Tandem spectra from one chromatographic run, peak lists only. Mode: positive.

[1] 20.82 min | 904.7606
853.5809 (100), 869.5509 (23), 851.6023 (16), 886.5098 (15), 597.4498 (11), 613.6104 (11), 575.5560 (10), 599.5472 (8), 648.2582 (8), 595.6974 (6), 613.1003 (6), 786.5702 (6), 557.5464 (6), 615.5143 (5), 589.3288 (4), 491.4973 (3), 507.4454 (3)

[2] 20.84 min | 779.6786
509.2583 (100), 635.5387 (75), 523.4863 (31), 621.3024 (19), 629.1353 (9), 397.3265 (8), 287.1285 (8), 420.4110 (8), 487.2265 (7), 537.5071 (7), 611.1351 (7), 260.7725 (6), 362.8182 (4), 246.1818 (3)

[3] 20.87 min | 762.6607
601.4424 (100), 463.3055 (57), 745.4739 (52), 465.3033 (51), 727.4996 (9), 439.3281 (4), 489.3149 (3)

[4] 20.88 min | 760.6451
439.3168 (100), 743.4042 (34), 287.1790 (30), 599.3689 (23), 487.3072 (19), 269.1715 (12), 203.1646 (5), 313.2382 (3)

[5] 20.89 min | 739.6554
465.3119 (100), 578.4829 (100), 577.4771 (79), 466.3321 (75), 441.3145 (71), 464.3510 (66), 440.3019 (58), 442.3255 (40), 576.4539 (38), 439.3578 (19), 722.3992 (15), 463.3440 (15), 467.3876 (10), 468.4263 (7), 575.5168 (6), 264.1911 (5), 263.2133 (5), 438.3912 (4), 721.5833 (4)

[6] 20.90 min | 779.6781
509.2641 (100), 635.5369 (60), 475.3399 (43), 523.4169 (32), 327.2226 (23), 597.6229 (18), 453.2780 (15), 613.6297 (12), 286.0489 (9), 487.5905 (8), 720.2337 (8), 525.3232 (7), 441.2275 (6), 329.3636 (4), 356.3636 (3)

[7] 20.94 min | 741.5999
597.4028 (100), 485.2714 (97), 461.4033 (36), 575.4553 (29), 463.2809 (18), 439.2715 (11), 465.3512 (8), 466.3319 (8), 579.5485 (8), 487.3019 (6), 578.4393 (5), 467.3684 (5), 442.3501 (4), 441.3347 (4), 577.4446 (4), 443.4660 (3), 459.3980 (3)

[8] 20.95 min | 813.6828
467.3308 (100), 795.5288 (24), 311.1955 (18), 651.4250 (13), 293.1905 (12), 511.3199 (10), 465.3537 (10), 468.2604 (8), 623.3926 (4), 539.3068 (3)

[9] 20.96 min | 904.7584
853.5744 (100), 869.7383 (33), 851.7020 (30), 613.5323 (22), 575.4938 (16), 589.5090 (12), 886.7714 (10), 615.5078 (7), 277.2473 (7), 587.7345 (6), 489.2774 (6), 887.6378 (5), 597.3923 (4), 238.2042 (4), 507.5661 (4), 599.5872 (4), 607.4686 (4), 573.5461 (3), 601.5488 (3)

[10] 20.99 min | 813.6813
467.3185 (100), 795.5203 (21), 311.1826 (18), 468.3082 (12), 293.1804 (12), 651.3782 (11), 511.3050 (10), 465.3351 (7), 796.5327 (4), 623.4405 (3)

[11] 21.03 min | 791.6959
647.4102 (100), 535.2708 (70), 353.2388 (37), 509.3922 (32), 461.2198 (17), 774.4792 (16), 487.3177 (13), 507.1229 (13), 625.5857 (8), 202.9762 (8), 490.4134 (6), 339.4137 (5), 491.1406 (4), 492.6757 (4), 654.9647 (4), 644.3201 (4)

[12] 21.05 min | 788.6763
771.5003 (100), 627.4628 (34), 491.3040 (26), 599.4249 (24), 465.3104 (17), 489.3235 (15), 753.4880 (13), 463.2655 (8), 439.2986 (6), 493.3388 (5), 440.2903 (5), 573.5040 (3)

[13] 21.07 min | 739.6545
578.4332 (100), 465.3206 (75), 441.3007 (66), 577.4500 (57), 466.2992 (53), 464.3381 (46), 440.3158 (42), 442.3005 (39), 576.4900 (27), 439.4226 (21), 722.2454 (14), 463.3081 (11), 468.2433 (7), 467.2638 (7), 264.1710 (5)

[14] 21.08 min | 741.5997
485.2848 (100), 597.4273 (95), 461.2619 (35), 575.4282 (26), 463.2734 (17), 439.3164 (10), 466.2922 (8), 579.4281 (8), 578.4827 (6), 467.3502 (6), 465.3148 (5), 487.2845 (5), 442.3637 (4), 441.2727 (4), 577.4208 (3)

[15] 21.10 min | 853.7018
597.4567 (100), 835.7107 (28), 599.5032 (18), 523.5937 (14), 755.6901 (9), 613.5707 (7), 571.5343 (7), 313.2017 (7), 741.4976 (6), 769.6597 (6), 579.3757 (6), 505.2740 (6), 525.3995 (5), 541.4498 (5), 595.3178 (4), 573.5303 (4)

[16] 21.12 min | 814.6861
468.3716 (100), 467.3787 (75), 797.5723 (33), 796.5554 (27), 311.1759 (18), 312.2010 (15), 652.4731 (15), 469.3305 (14), 512.3161 (12), 293.1938 (11), 294.2120 (10), 653.5063 (7), 511.2688 (5), 599.4094 (5), 517.3890 (5), 540.3231 (4), 624.3608 (4), 465.3554 (4), 466.3159 (4), 227.1450 (3), 651.3939 (3), 625.5553 (3)

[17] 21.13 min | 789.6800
771.5125 (100), 627.4483 (37), 772.5514 (28), 491.3843 (23), 465.3412 (21), 599.3952 (19), 489.3131 (18), 753.5157 (12), 628.4923 (9), 600.3354 (7), 467.3302 (6), 463.3176 (6), 490.4295 (5), 466.3815 (5), 754.4844 (5), 573.4235 (5), 493.3217 (5), 492.4358 (4), 439.2887 (3), 289.1807 (3)

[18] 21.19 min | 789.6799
771.4949 (100), 627.4549 (37), 465.3110 (22), 491.3332 (20), 599.4111 (19), 489.3431 (18), 467.3907 (17), 753.4996 (13), 772.4894 (11), 573.4064 (6), 463.2883 (5), 493.3571 (5), 287.1852 (5), 515.3819 (5), 439.2841 (5), 289.1766 (4), 628.4796 (3)

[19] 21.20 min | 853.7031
597.4441 (100), 835.6823 (36), 769.5629 (14), 571.4319 (11), 523.6190 (8), 599.4216 (7), 451.3856 (7), 523.0706 (7), 701.7379 (6), 515.5419 (6), 579.5330 (5), 581.6305 (5), 613.4033 (4), 615.1949 (4), 525.5009 (4), 431.0897 (4), 375.2859 (4), 341.0494 (3), 540.7651 (3)

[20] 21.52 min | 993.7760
648.4448 (100), 647.4576 (55), 976.6375 (45), 337.2146 (9), 696.4276 (7), 293.3078 (5), 958.6586 (4), 294.2029 (4), 646.4715 (3), 311.2387 (3), 338.2570 (3), 695.4211 (3), 650.4416 (3)

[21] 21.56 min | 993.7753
648.4451 (100), 647.4165 (53), 976.6124 (45), 337.2693 (6), 696.5275 (6), 293.2132 (4), 646.9019 (4), 311.0931 (4), 672.3403 (3), 650.4587 (3), 338.2350 (3), 695.5222 (3)

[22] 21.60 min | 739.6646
465.3206 (100), 578.4514 (82), 577.4638 (75), 466.3577 (68), 439.3162 (48), 440.3528 (32), 722.4092 (12), 721.4717 (8)

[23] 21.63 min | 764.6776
465.2979 (100), 603.4518 (93), 467.3358 (42), 463.2887 (33), 575.4246 (24), 491.3241 (23), 747.4238 (18), 263.1294 (4), 493.2088 (3)

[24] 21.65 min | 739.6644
465.3174 (100), 577.4601 (82), 578.4337 (81), 466.3091 (68), 439.2972 (58), 440.3062 (33), 722.4240 (12), 721.4076 (11)

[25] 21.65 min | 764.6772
465.3414 (100), 603.4388 (90), 467.3461 (47), 463.3081 (35), 491.3953 (25), 575.4349 (21), 747.3505 (18), 493.3714 (4), 263.1565 (3)

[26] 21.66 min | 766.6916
604.4370 (100), 466.3465 (89), 465.3582 (59), 468.3743 (39), 464.2979 (32), 467.3877 (31), 748.4980 (27), 576.4323 (24), 603.4307 (22), 492.3560 (20), 463.2769 (17), 491.3786 (14), 605.4673 (8), 575.4443 (7), 493.3376 (4), 263.1795 (4)

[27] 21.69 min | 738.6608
465.3170 (100), 577.4085 (100), 439.3093 (50), 721.4524 (12)

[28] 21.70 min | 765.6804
465.3265 (100), 603.4578 (84), 467.3438 (46), 463.3191 (36), 491.3453 (24), 575.4258 (23), 604.4657 (19), 747.4575 (18), 466.3506 (17), 468.3745 (8), 748.5061 (6), 464.3917 (6), 576.4274 (5), 492.3403 (4), 263.1590 (4)

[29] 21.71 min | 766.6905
604.4435 (100), 466.3309 (84), 465.3806 (59), 468.3730 (43), 467.3744 (37), 464.3522 (34), 576.4285 (27), 748.3969 (24), 492.3138 (24), 603.5048 (20), 463.2892 (19), 605.4509 (14), 491.3622 (12), 575.4267 (8), 749.5429 (4), 577.4586 (4), 469.3482 (4), 263.1643 (3), 493.3979 (3)

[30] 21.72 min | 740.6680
466.3620 (100), 579.4750 (99), 578.4597 (76), 467.3473 (74), 440.3074 (56), 465.3537 (44), 441.2896 (41), 439.3088 (25), 577.4656 (17), 723.4490 (17), 722.3339 (6)

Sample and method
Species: Mus musculus
MS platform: LTQ-FT Thermo Scientific
Genotype: wild type
Material: hepatocyte lipid droplets
Treatment: fed normal chow diet
Method: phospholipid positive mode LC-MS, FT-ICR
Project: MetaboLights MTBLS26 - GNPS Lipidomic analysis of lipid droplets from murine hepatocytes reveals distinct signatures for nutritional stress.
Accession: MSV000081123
